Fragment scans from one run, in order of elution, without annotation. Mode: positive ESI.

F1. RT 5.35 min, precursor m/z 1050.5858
169.129	2178
183.151	2263
198.125	2119
211.143	4275
226.118	10000
226.153	1763
323.174	2047
324.233	1920
340.160	1713
354.174	2493
410.239	3115
436.252	2313
511.285	1758
624.366	2566

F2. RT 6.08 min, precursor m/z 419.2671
211.100	1313
229.111	2114
230.115	153
247.122	5513
248.125	349
265.072	118
265.132	10000
266.136	839
267.142	143
270.139	105
283.142	933
401.263	453
419.263	344

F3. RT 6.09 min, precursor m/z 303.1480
98.980	776
132.972	990
179.048	936
187.997	909
211.104	2361
213.126	769
220.093	709
229.113	2153
247.122	5151
263.096	729
265.133	10000
266.130	2255
281.105	1265
283.150	1257

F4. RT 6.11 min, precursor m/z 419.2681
211.101	1504
212.105	164
229.110	2052
230.114	201
247.122	7358
248.125	839
265.132	10000
266.134	1154
267.134	249
283.145	1038
284.146	203
288.147	120
401.259	206
419.264	344

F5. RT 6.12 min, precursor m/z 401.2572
211.101	1312
212.103	151
229.111	1787
230.113	237
247.121	6660
248.125	543
249.155	550
250.156	190
265.133	10000
266.135	1035
267.135	243
283.141	1100
284.144	155
288.145	208

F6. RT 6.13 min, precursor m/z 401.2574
211.102	1732
212.103	245
229.111	1810
247.087	176
247.121	6470
248.123	701
248.996	136
249.119	171
249.151	360
250.154	169
265.132	10000
266.135	1238
267.135	225
283.144	1301

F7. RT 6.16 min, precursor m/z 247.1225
124.089	1107
136.081	906
136.925	1096
143.011	1174
146.998	1298
149.009	1532
165.117	962
167.021	1052
189.064	984
211.099	4185
215.098	1040
229.085	995
229.110	5166
247.122	10000

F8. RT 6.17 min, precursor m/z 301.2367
95.084	662
100.992	898
165.052	616
167.019	793
187.999	649
211.062	609
211.105	1009
229.115	1383
247.086	714
247.123	3704
248.123	1998
259.038	754
265.133	10000
266.133	1284

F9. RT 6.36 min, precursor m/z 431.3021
112.027	5010
121.033	1440
131.001	883
149.013	2023
167.023	4675
203.109	2605
223.049	10000
257.140	1130
275.152	4995
293.164	2798
294.194	1203
331.182	2092
349.192	2416
350.194	643

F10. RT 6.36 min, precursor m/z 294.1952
91.055	541
112.031	2073
116.982	611
131.002	2854
134.998	524
149.011	2793
167.021	2125
185.033	981
219.175	493
223.051	2671
257.140	1885
258.145	524
275.154	10000
276.156	1383

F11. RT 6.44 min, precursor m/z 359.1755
84.961	521
134.994	516
149.011	525
161.028	490
239.132	1809
257.144	2732
257.295	463
275.154	10000
277.160	481
283.160	600
293.162	3606
295.180	450
307.189	516
311.169	521

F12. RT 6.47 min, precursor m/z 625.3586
257.143	496
275.153	1855
293.165	782
313.167	399
331.180	685
349.191	390
393.970	378
475.992	468
477.990	592
513.357	374
540.008	984
541.012	424
622.029	10000
623.031	2666

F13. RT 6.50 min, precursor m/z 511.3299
237.118	1050
239.135	1644
255.127	1528
257.141	2328
263.027	661
273.139	3140
275.152	10000
276.156	2433
293.164	3638
294.168	772
317.183	684
365.110	1372
386.224	817
511.326	761

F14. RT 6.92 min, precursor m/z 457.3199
239.132	1044
257.143	2468
258.146	328
275.153	10000
276.157	1093
277.159	188
277.186	462
293.163	4304
294.168	436
295.168	155
311.174	468

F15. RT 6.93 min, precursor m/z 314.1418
98.984	574
105.033	654
109.102	691
149.061	673
174.986	720
179.049	787
239.131	2311
251.072	879
257.145	2966
258.143	626
271.098	1450
275.153	10000
276.156	581
293.164	3647

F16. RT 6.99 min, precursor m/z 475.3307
142.964	131
239.131	1786
240.132	158
257.145	2642
258.144	540
267.211	124
275.153	10000
275.233	148
276.158	1051
293.164	4001
294.170	344
295.162	133
311.174	784
457.329	220

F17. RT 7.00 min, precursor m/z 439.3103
201.188	256
219.190	206
239.132	1797
255.124	165
257.143	2656
258.144	178
275.154	10000
276.157	887
293.164	4014
294.167	468
295.169	154
311.176	374
437.187	244
437.230	175

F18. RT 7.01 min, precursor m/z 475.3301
239.133	1694
240.137	144
257.142	2432
258.146	123
271.101	188
275.153	10000
276.157	1125
277.155	125
293.163	4932
294.166	942
303.193	121
311.175	598
439.312	332
457.317	315

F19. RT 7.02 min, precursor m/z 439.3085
140.068	149
201.185	236
202.182	180
237.026	158
239.132	1796
240.138	174
257.142	2612
275.153	10000
276.157	1006
277.157	349
293.164	4338
294.165	714
311.172	692
312.176	179

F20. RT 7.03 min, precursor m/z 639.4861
239.133	1149
240.138	356
257.143	1752
258.147	479
275.153	10000
276.157	2026
293.163	3809
294.168	656
311.172	502
341.207	934
353.197	296
439.308	712
457.317	1091
475.334	479

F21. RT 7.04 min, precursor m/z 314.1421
96.086	459
97.103	459
130.987	436
149.059	1119
239.131	1703
255.104	766
257.144	3591
258.152	735
272.103	508
275.120	569
275.155	10000
276.158	857
293.163	4775
309.136	440

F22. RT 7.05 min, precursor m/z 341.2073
105.034	865
116.971	946
149.009	981
151.006	1526
158.994	1027
174.987	1648
189.007	1010
239.134	3889
257.141	2223
275.154	10000
293.166	4497
311.137	975
312.141	882
341.207	4370

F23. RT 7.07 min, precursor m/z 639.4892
239.133	428
257.143	2458
258.146	366
275.153	10000
276.157	1260
293.164	3359
294.166	1072
311.174	795
316.169	302
341.207	1174
393.148	306
439.312	420
457.327	342
475.336	623

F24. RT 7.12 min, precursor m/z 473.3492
112.028	6006
121.033	1534
131.001	1453
149.013	2263
167.023	3362
217.127	4768
223.050	10000
267.164	1268
285.174	2103
303.183	6704
321.195	993
322.226	3616
359.211	4536
377.222	2776

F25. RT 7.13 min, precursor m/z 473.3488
112.027	4304
131.002	1270
149.013	2328
167.024	2773
217.127	3708
223.049	10000
267.164	1353
285.175	1598
303.184	6118
304.187	1017
321.194	1146
322.227	2036
359.211	2585
377.221	2510

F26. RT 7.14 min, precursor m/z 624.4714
112.028	2153
121.033	359
217.127	6011
223.049	1853
303.184	653
322.227	6772
322.728	2615
323.229	665
325.235	10000
326.239	698
359.210	1058
377.221	765
540.004	377
622.029	3247

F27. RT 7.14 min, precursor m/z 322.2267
98.975	435
112.028	2083
131.000	1503
149.012	4490
167.023	3220
223.050	3223
224.055	457
229.219	433
267.165	2539
285.173	2144
285.244	848
286.176	895
303.184	10000
304.189	1820

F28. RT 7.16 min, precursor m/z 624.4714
112.027	1740
217.127	4429
223.049	1603
303.185	555
322.226	4426
322.728	1656
323.229	440
325.235	10000
326.238	684
359.209	1074
377.223	714
477.988	311
540.005	831
622.028	6118

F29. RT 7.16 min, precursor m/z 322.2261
90.013	1226
112.028	1864
131.002	2866
149.010	2610
167.023	4038
185.032	1547
223.050	5259
267.168	1671
283.160	953
285.173	2554
285.244	949
301.167	2393
303.184	10000
304.186	2178

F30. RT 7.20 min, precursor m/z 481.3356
164.985	4595
208.996	1510
211.207	1625
239.023	1234
241.027	1208
243.018	1484
285.240	4092
301.150	2241
319.156	3486
337.167	2207
341.303	2532
375.184	10000
376.193	2122
377.186	2874

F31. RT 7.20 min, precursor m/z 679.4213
267.162	1271
285.173	2573
303.184	10000
304.188	1832
321.199	1381
341.198	1246
359.211	4670
360.213	915
375.253	1970
377.220	1235
395.186	602
551.405	515
569.411	1987
570.410	653

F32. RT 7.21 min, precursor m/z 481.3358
164.984	7900
187.033	1600
209.000	1743
211.208	2622
239.022	1711
283.134	3130
285.243	5908
301.148	3169
319.157	5088
341.307	4014
375.185	10000
376.184	4873
377.181	4783
379.182	2310

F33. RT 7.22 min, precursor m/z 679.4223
267.164	1192
285.175	2524
303.185	10000
304.192	1170
321.194	2213
341.199	2056
359.212	3806
375.251	1835
376.254	693
377.177	670
377.221	1132
395.190	795
551.401	879
569.408	2096

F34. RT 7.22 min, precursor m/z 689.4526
267.163	1182
285.175	1873
303.184	10000
304.185	1086
321.196	2203
341.202	1559
359.212	3521
360.209	448
377.221	1050
387.207	6387
388.211	912
405.215	1866
406.220	451
569.414	1426

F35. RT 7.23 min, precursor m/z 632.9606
211.206	5073
239.021	1577
241.022	1921
285.244	7681
325.236	1945
326.241	2228
327.243	2102
337.167	1812
375.184	10000
376.187	2083
377.184	2362
431.208	1904
433.210	1600
449.220	3005

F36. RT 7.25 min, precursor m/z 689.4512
267.162	830
285.175	2075
303.185	10000
304.189	1378
321.194	2112
341.200	1421
342.204	735
359.211	3186
360.221	559
377.227	691
387.206	3914
388.210	1100
405.214	1820
569.405	719

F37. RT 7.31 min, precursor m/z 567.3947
265.147	1267
283.160	3706
285.175	4766
301.168	3694
302.168	1147
303.184	10000
304.185	2142
311.190	2161
312.190	1128
321.195	4067
329.198	3518
341.205	1198
359.214	1122
567.396	5400

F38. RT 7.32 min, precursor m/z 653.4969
217.128	234
223.050	233
226.134	224
230.140	201
303.183	189
322.230	212
325.235	10000
326.240	2135
327.239	219
335.234	1213
336.240	192
351.251	6738
352.254	1354
353.258	180

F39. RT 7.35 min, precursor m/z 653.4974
217.128	545
230.136	117
303.182	221
311.187	181
325.236	10000
326.237	1831
327.243	345
333.179	113
335.238	284
335.735	264
351.251	7295
352.255	1577
353.255	111
622.026	172

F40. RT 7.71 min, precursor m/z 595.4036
165.021	138
244.983	135
301.202	609
303.181	132
317.180	9033
318.182	1527
319.177	215
319.213	173
335.191	10000
336.194	2323
337.188	291
337.218	218
353.196	316
354.206	134

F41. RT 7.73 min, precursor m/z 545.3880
141.073	203
201.058	254
216.006	159
299.138	192
301.207	164
317.182	5786
318.184	1656
319.187	221
335.190	10000
336.197	1472
337.195	545
353.195	307
379.185	179
545.380	172

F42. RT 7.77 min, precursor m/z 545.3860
107.947	257
212.959	180
245.107	260
303.177	184
317.181	5376
318.192	781
318.288	196
331.221	182
333.230	189
335.191	10000
336.195	1185
353.193	264
361.205	271
524.491	180

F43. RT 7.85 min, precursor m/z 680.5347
112.028	537
223.050	555
231.143	2235
331.217	166
350.259	2883
350.760	1083
351.261	404
353.267	10000
354.270	786
387.245	320
405.255	187

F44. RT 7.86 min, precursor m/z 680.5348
112.028	623
121.033	101
223.049	629
231.144	1992
331.216	183
350.258	2522
350.760	988
351.262	313
353.267	10000
354.271	751
387.244	335
405.253	160

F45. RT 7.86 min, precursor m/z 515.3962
112.027	4314
121.033	1788
131.000	1215
149.013	2089
167.025	2249
223.049	10000
231.142	6924
295.190	1461
313.205	1547
313.279	1143
331.217	5581
350.256	5396
387.247	3228
405.251	1692

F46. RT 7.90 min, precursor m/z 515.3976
95.087	1168
112.028	4470
121.032	1068
149.011	1399
167.023	1611
223.050	10000
231.144	6855
295.200	1288
313.208	1383
331.216	4177
349.227	1011
350.257	1896
387.243	3298
405.255	1699

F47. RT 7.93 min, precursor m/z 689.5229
239.238	6284
240.130	3235
241.023	10000
243.017	3584
313.274	6289
355.271	2632
359.243	5776
360.245	3716
403.214	5000
405.216	6968
407.212	2251
461.238	3135
479.254	5234
481.249	2559

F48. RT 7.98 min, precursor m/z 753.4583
181.955	956
182.949	2964
183.952	996
184.950	10000
186.947	5562
202.960	1483
204.959	1729
313.272	3152
405.214	1130
420.182	1318
421.181	909
423.177	1559
441.189	1333
643.445	853

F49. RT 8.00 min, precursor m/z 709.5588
184.075	144
223.052	130
231.142	179
244.148	143
353.267	10000
354.271	1743
355.273	240
363.268	321
363.773	150
376.281	219
376.776	107
379.283	8916
380.286	1714
381.287	344

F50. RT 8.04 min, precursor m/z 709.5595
184.074	651
231.145	140
353.267	10000
354.272	2051
355.268	201
379.177	110
379.282	8408
380.286	1700
381.286	341

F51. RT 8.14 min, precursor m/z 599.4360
200.104	156
319.195	1978
320.197	374
337.206	10000
338.209	1711
339.214	585
341.207	138
346.985	192
355.219	2651
355.260	156
356.214	388
357.247	136
476.005	160
599.432	140

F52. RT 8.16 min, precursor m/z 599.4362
303.222	132
317.185	133
319.198	2983
319.243	279
320.199	526
322.226	143
327.091	117
337.207	10000
338.209	1500
339.246	217
341.194	128
355.216	1908
355.294	127
356.222	550

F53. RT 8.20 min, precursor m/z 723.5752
256.101	243
279.273	209
337.186	266
353.111	237
365.108	666
367.281	2491
368.288	454
369.223	304
379.283	10000
380.289	1832
381.292	503
390.272	235
522.805	264
578.532	241

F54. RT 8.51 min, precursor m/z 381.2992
131.000	3215
143.001	3074
157.015	2074
170.996	4397
174.990	4421
176.985	2566
181.054	2164
185.010	7012
187.006	1902
189.006	10000
191.002	2158
195.069	2141
199.030	2484
203.022	3506

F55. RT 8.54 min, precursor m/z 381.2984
140.986	3911
149.011	2930
153.020	2357
157.017	2532
169.015	3550
170.995	3381
171.030	2350
174.991	7314
181.051	3508
185.011	8730
189.007	10000
199.027	5308
203.021	5103
213.042	2710

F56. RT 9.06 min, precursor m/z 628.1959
223.064	6206
224.065	2031
281.051	1780
285.009	5068
299.063	5220
300.069	1545
341.016	1450
355.074	10000
356.074	3816
357.067	2047
359.042	1498
371.100	2239
373.085	2522
374.079	1381

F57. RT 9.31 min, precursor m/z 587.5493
140.034	451
257.068	464
264.278	401
275.175	550
287.975	401
393.128	374
411.306	379
454.341	474
475.693	356
558.012	717
584.893	456
585.456	356
586.041	519
587.553	10000

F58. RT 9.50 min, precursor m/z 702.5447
184.074	4270
223.063	4673
225.044	2673
285.010	2627
299.067	4431
313.272	2415
339.289	4958
355.072	10000
356.077	3530
357.071	2615
359.034	4431
365.107	2018
371.104	2421
429.090	2421

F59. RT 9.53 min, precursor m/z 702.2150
184.073	1421
223.065	2700
225.043	1345
281.049	1389
285.012	3303
299.066	4644
300.063	1304
303.025	1553
355.071	10000
356.077	2834
359.031	3789
360.030	1564
371.102	1880
429.091	1497

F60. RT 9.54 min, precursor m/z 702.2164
167.055	3582
184.073	3494
223.065	3181
225.044	3875
285.012	2888
299.063	4595
339.293	2722
341.018	1771
355.072	10000
356.072	3499
357.066	1726
359.031	3875
360.033	2126
429.085	2416

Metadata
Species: Homo sapiens
Instrument: maXis
Material: breast milk
Extract: methanol-water (4:1)
Clinical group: healthy
Method: positive ESI, C18 RP-UPLC, maXis Impact, 10 uL injection
Keywords: breast milk, GNPS, SEED CMI
Repository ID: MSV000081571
